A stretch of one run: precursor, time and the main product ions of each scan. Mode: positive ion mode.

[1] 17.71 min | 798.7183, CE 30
88.1119 (100), 89.1153 (12), 184.0733 (20), 250.2527 (66), 251.2566 (35), 268.2637 (9), 619.6199 (9)

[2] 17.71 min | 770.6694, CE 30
83.5251 (59), 88.2447 (63), 110.3493 (77), 110.3750 (69), 135.2920 (57), 184.0741 (100), 299.1252 (61), 345.8673 (68)

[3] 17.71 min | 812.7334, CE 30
102.1275 (67), 120.9663 (13), 164.0089 (17), 238.2532 (22), 239.2568 (12), 250.2529 (100), 251.2565 (88), 252.2612 (16), 632.6323 (23), 649.6079 (13)

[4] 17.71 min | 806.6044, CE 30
163.8575 (10), 184.0729 (84), 185.0764 (11), 193.0358 (10), 207.1739 (10), 713.0649 (11), 774.5898 (26), 806.6095 (100)

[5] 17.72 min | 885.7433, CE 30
102.1278 (100), 162.1637 (29), 334.0057 (27), 561.8904 (27), 702.6298 (52)

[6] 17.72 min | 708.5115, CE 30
439.2044 (11), 495.2666 (83), 551.3314 (100), 607.3931 (91), 663.4517 (32)

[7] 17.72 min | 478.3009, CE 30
62.9967 (3), 88.1118 (100), 102.1280 (3), 198.2219 (2), 211.1414 (3), 356.2580 (2)

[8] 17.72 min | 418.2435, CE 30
50.1962 (49), 88.1119 (100), 102.1275 (51), 178.0410 (38)

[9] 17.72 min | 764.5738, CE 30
102.1276 (100), 124.0778 (6), 142.1242 (7), 223.1649 (7), 357.6749 (7), 443.5206 (7), 584.1916 (9)

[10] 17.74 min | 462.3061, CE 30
59.0601 (38), 60.0809 (28), 88.1120 (100), 102.1276 (78), 259.1308 (29), 457.9607 (32)

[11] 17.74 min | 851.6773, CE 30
92.0016 (3), 111.0083 (3), 254.1323 (3), 370.7820 (3), 385.4719 (3), 437.4586 (3), 563.2644 (3), 638.4826 (3), 851.6768 (100)

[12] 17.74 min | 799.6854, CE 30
88.1120 (100), 97.9277 (25), 184.0735 (62), 250.2535 (63), 251.2544 (35)

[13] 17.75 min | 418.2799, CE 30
88.1120 (100), 111.0037 (27), 127.9284 (29), 250.7748 (27), 407.1393 (26)

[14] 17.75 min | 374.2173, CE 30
57.4024 (25), 82.6478 (23), 85.1106 (22), 88.1123 (100), 89.1815 (28), 100.5452 (28), 136.2178 (27), 185.7473 (25), 187.4494 (25), 252.6203 (29)

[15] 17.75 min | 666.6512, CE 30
95.0858 (29), 105.0475 (24), 250.2520 (77), 381.3016 (100), 402.0450 (28)

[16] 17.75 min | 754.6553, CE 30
83.0488 (85), 86.7047 (85), 121.2937 (90), 137.9561 (84), 492.5528 (100)

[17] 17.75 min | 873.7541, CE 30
184.0728 (37), 250.2549 (100), 630.6124 (41)

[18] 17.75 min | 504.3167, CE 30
59.0603 (39), 88.1122 (100), 102.1279 (49), 272.1606 (27)

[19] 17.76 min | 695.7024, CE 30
88.1119 (100), 89.1152 (1), 250.2536 (4), 494.2350 (1)

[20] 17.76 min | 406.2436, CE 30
59.0738 (40), 88.1121 (100), 219.9456 (37), 403.4587 (37)

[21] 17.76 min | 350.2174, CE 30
67.2072 (75), 80.1593 (71), 107.9145 (100), 134.2967 (84), 206.5113 (85), 214.7915 (74)

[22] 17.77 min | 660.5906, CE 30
73.3991 (6), 660.5895 (100)

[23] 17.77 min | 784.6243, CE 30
184.0732 (100), 260.2176 (41), 535.5092 (39), 627.5754 (37)

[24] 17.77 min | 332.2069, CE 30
57.9921 (41), 86.1131 (43), 88.1121 (100), 91.0376 (50)

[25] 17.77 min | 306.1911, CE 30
52.4903 (88), 74.0472 (90), 76.2945 (83), 87.8937 (100), 104.4807 (83)

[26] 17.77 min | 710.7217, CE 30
102.1275 (100), 103.1311 (11), 320.9455 (5), 393.8417 (6)

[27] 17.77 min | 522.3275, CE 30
57.1128 (40), 63.5502 (35), 79.5311 (38), 88.1121 (100), 93.6699 (42), 177.1917 (41), 281.7370 (38)

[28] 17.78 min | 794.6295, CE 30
95.0858 (50), 123.1174 (53), 132.1381 (60), 184.0728 (100), 250.1095 (46), 250.2542 (63), 491.3003 (42), 564.9210 (43), 780.6240 (43)

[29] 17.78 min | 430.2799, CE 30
88.1120 (100), 102.1280 (33), 173.0214 (29), 255.9071 (25), 330.7410 (27), 384.7171 (32)

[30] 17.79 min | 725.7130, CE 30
78.8195 (3), 87.2560 (3), 88.1119 (100), 93.3578 (3), 118.1225 (41), 222.1121 (3)

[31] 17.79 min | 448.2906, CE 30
59.0605 (14), 88.1118 (100), 110.5275 (15), 145.5806 (13), 149.2126 (13), 270.3744 (13), 321.0418 (12)

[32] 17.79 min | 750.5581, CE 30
88.1119 (100), 409.9948 (4), 611.5256 (4)

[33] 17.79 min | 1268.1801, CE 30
211.2340 (2), 396.2858 (2), 630.5795 (100), 630.7131 (4), 631.5821 (12), 660.5905 (86), 661.5983 (6)

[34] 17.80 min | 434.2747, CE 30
66.8818 (35), 88.1122 (100), 197.9300 (34), 221.1773 (37), 260.1649 (34), 414.2924 (37)

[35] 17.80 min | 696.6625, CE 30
88.1119 (100), 89.1153 (8), 250.2519 (5), 268.2632 (2), 678.6346 (5)

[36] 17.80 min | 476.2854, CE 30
59.0603 (66), 88.1121 (100), 102.1272 (75), 230.0270 (46), 386.1372 (39), 469.2370 (53)

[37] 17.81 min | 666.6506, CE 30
77.0545 (49), 88.1117 (52), 383.3162 (69), 409.3311 (100)

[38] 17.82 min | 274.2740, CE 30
53.4552 (14), 64.2377 (15), 84.1656 (12), 239.1271 (24), 270.8387 (14), 274.2730 (100)

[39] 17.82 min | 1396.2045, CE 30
149.0592 (69), 184.0740 (82), 188.1290 (62), 316.1022 (65), 328.8787 (100)

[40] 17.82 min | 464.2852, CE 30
74.0963 (100), 88.1123 (42), 102.1273 (28), 255.8591 (20)

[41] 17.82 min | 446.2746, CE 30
77.0444 (22), 88.1117 (100), 96.6422 (24), 102.1272 (40), 119.8043 (23), 263.6615 (20)

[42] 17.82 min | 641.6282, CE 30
250.2530 (51), 251.2573 (62), 252.2584 (21), 268.2631 (38), 269.2653 (34), 286.2751 (34), 383.3140 (56), 523.4728 (18), 605.6117 (25), 623.6116 (100)

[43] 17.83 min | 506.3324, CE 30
88.1117 (100), 111.1119 (26), 138.9940 (26), 295.2482 (22)

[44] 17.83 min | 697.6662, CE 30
88.1118 (100), 89.1155 (17), 94.0928 (14), 233.9790 (14), 295.7429 (15), 438.8513 (17), 635.6368 (16)

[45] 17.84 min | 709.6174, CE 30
102.1276 (100), 318.7586 (12), 496.2714 (24), 552.3307 (31), 608.3990 (35), 620.9968 (13)

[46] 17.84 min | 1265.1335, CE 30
142.0602 (13), 147.0912 (14), 630.5828 (100), 657.5466 (17)

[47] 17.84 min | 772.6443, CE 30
102.1279 (39), 184.0736 (100), 207.1130 (18), 223.0724 (20)

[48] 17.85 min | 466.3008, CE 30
68.4124 (53), 88.1121 (100), 94.7978 (60), 168.6407 (56), 387.8363 (54)

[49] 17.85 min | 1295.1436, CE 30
657.5501 (15), 660.5876 (100)

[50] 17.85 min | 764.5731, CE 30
99.8117 (6), 102.1275 (100), 116.5597 (7), 163.7388 (5), 485.7741 (7)

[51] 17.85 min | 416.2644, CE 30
58.0154 (21), 88.1120 (100), 102.1279 (35), 133.7623 (26)

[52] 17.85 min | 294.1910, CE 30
52.9136 (91), 67.9583 (76), 77.8852 (87), 100.9685 (80), 234.7310 (100)

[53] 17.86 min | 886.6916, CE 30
95.0489 (24), 113.0594 (100), 173.0806 (46), 294.1303 (3)

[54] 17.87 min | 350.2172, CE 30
50.3907 (94), 63.1995 (100)

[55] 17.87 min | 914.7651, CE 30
106.1596 (73), 113.0591 (100), 121.6648 (64), 382.1432 (66)

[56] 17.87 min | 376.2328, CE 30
59.0603 (48), 88.1117 (100), 99.0436 (31), 121.0437 (26), 354.2258 (26), 369.7515 (32)

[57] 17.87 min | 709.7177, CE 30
88.1115 (33), 102.1278 (65), 495.2685 (42), 496.2685 (77), 552.3364 (100), 608.4014 (44)

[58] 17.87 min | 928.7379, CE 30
101.1284 (95), 174.2003 (95), 184.0734 (100), 284.0843 (98), 287.0438 (95), 341.3429 (93), 456.6664 (94), 612.0474 (98), 718.2359 (97), 869.6456 (92)

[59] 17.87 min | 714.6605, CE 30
88.1125 (53), 97.1013 (100), 139.1483 (53), 585.1000 (52), 617.6205 (48), 652.6312 (61)

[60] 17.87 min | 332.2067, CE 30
88.1119 (100), 110.1049 (58), 169.0857 (49), 209.1164 (52)

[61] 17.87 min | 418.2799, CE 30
59.0603 (84), 80.0226 (41), 88.1118 (100), 102.1270 (64), 121.1020 (52), 219.2322 (48)

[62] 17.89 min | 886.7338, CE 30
95.0491 (18), 113.0595 (100), 117.2601 (5), 121.5935 (5), 139.6069 (5), 173.0809 (39)

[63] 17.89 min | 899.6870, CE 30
350.4069 (91), 388.4766 (83), 391.0678 (70), 469.8531 (86), 527.1307 (78), 716.6652 (82), 899.6969 (100)

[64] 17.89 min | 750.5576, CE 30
88.1119 (100), 414.8001 (3), 434.7762 (3)

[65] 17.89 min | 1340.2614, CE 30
142.0126 (75), 184.0720 (68), 268.2654 (100), 314.3899 (69), 550.6870 (78), 652.6275 (98), 739.6622 (70)

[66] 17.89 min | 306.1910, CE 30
61.9324 (100), 67.2886 (87), 79.1589 (96), 107.6037 (98)

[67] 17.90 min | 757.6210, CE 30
88.1120 (100), 162.0311 (20), 180.0423 (34), 307.2989 (19), 353.3050 (71), 406.3078 (20), 437.3674 (16), 438.3695 (24), 444.2872 (86), 700.5518 (17)

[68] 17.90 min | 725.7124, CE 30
88.1124 (100), 314.8043 (77), 451.0647 (69), 570.9028 (77)

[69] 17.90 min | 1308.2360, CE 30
167.1722 (78), 808.9344 (100)

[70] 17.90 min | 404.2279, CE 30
60.2536 (18), 76.9037 (18), 88.1119 (100), 91.9105 (23), 136.6429 (20), 199.4671 (21), 244.4017 (20)

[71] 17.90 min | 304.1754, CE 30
64.9239 (81), 77.9744 (77), 115.9611 (100), 261.7126 (92), 295.0045 (79)

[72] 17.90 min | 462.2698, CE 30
69.0616 (29), 88.1120 (100), 102.1276 (92), 287.2187 (36)

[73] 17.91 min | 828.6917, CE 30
184.0731 (62), 238.2520 (22), 239.2576 (11), 250.2526 (100), 251.2560 (92), 252.2594 (26), 269.2665 (11), 620.6300 (9), 631.6223 (17), 632.6268 (36)

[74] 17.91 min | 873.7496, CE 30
184.0740 (14), 238.2522 (12), 250.2527 (100), 268.2646 (14), 303.9252 (10), 326.0835 (11), 375.7914 (9), 630.6188 (34)

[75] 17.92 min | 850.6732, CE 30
147.8264 (1), 184.0730 (7), 185.0765 (3), 186.0783 (1), 470.3102 (1), 670.6286 (1), 850.6727 (100)

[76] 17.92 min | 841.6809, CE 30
184.0737 (100), 198.4906 (39), 217.1239 (34), 371.5544 (38), 383.8624 (42)

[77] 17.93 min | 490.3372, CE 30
87.5013 (27), 88.1120 (100), 88.2138 (25), 91.8515 (23), 95.4810 (25), 99.0446 (25), 260.1288 (27)

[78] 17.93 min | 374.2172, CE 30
81.1254 (27), 88.1119 (100)

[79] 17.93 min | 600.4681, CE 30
89.0596 (100), 102.9636 (20), 133.0862 (81), 177.1113 (28)

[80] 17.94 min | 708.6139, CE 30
109.1009 (12), 150.9219 (11), 495.2665 (98), 551.3303 (100), 607.3956 (65), 608.3968 (14), 663.4637 (15)

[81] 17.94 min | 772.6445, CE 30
100.0801 (23), 184.0733 (100), 292.0548 (25), 439.7343 (23), 720.6915 (24)

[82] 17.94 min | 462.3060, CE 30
59.0604 (43), 77.9474 (30), 82.0833 (33), 88.1119 (100), 102.1276 (92), 237.7786 (31), 241.9214 (28), 275.9516 (32), 309.6957 (34)

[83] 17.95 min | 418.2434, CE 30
59.0603 (36), 83.8418 (30), 88.1121 (100), 121.3963 (29), 123.0799 (31)

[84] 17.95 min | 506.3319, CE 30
59.0603 (27), 88.1119 (100), 222.1780 (23), 399.7188 (29)

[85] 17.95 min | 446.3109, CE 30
88.1118 (100), 102.1277 (37), 113.6813 (24), 113.7960 (20), 158.4048 (20), 179.1834 (20)

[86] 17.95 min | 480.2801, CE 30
52.2266 (17), 54.2663 (17), 77.2760 (20), 88.1120 (100), 107.8974 (22), 134.4705 (18), 237.3328 (20)

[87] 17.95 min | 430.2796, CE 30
88.1117 (100), 100.0021 (26), 104.1072 (24), 294.9616 (32)

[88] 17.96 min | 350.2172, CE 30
50.9487 (94), 92.4413 (100), 135.7249 (95), 150.3232 (96), 186.8439 (95), 189.9884 (91)

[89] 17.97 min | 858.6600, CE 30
109.1008 (88), 184.0730 (88), 315.3806 (78), 315.8186 (78), 488.7623 (100), 545.0546 (82), 826.8688 (92)

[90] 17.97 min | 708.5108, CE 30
268.1603 (18), 351.9479 (17), 408.3192 (21), 410.3359 (19), 495.2655 (84), 551.3299 (100), 588.5117 (21), 603.5236 (18), 607.3907 (73), 663.4568 (39)

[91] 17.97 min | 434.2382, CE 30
59.0602 (35), 82.8465 (20), 86.4700 (20), 88.1119 (100), 102.4880 (18), 123.7641 (20), 332.8444 (20)

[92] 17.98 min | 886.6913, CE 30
113.0597 (81), 160.1233 (72), 445.7857 (74), 886.6901 (100)

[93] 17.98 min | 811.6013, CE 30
164.0089 (14), 238.2523 (18), 250.2530 (100), 251.2559 (31), 268.2624 (11), 630.6199 (13), 631.6190 (12), 632.6329 (9), 633.6404 (8), 648.6097 (10)

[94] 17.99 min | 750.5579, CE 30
88.1119 (100), 131.3578 (2), 144.7170 (2), 292.6115 (3), 750.5665 (4)

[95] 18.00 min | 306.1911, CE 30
55.5121 (100), 63.7640 (95), 114.1128 (100), 192.6929 (97), 274.9040 (93)

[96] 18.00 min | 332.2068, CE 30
88.1118 (100), 137.9427 (40), 156.9149 (46), 192.7757 (49), 268.1986 (51)

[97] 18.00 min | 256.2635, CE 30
111.0442 (11), 123.0806 (12), 153.8053 (9), 194.0112 (13), 256.2636 (100)

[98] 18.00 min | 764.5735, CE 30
88.1120 (5), 102.1274 (100), 164.9755 (5), 446.0345 (4)

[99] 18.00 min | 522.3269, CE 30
59.0602 (52), 88.1120 (100), 97.0650 (44), 102.1275 (49), 119.0947 (28), 164.9654 (31), 385.1497 (35)

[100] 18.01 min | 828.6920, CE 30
184.0734 (75), 238.2530 (22), 243.8758 (11), 244.9026 (12), 250.2520 (100), 444.7189 (13), 473.7155 (12), 687.6309 (14)

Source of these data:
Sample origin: Caenorhabditis elegans
Instrument: Thermo Orbitrap ID-X Tribrid
Material: whole worms (day 1 adults)
Method: positive mode lipidomics, C18
Medium: NGM plates with OP50, 51 mM NaCl
Genotype: wild type
Time: day 1 adult
Sample: sample source: C.Elegans tissue
Title: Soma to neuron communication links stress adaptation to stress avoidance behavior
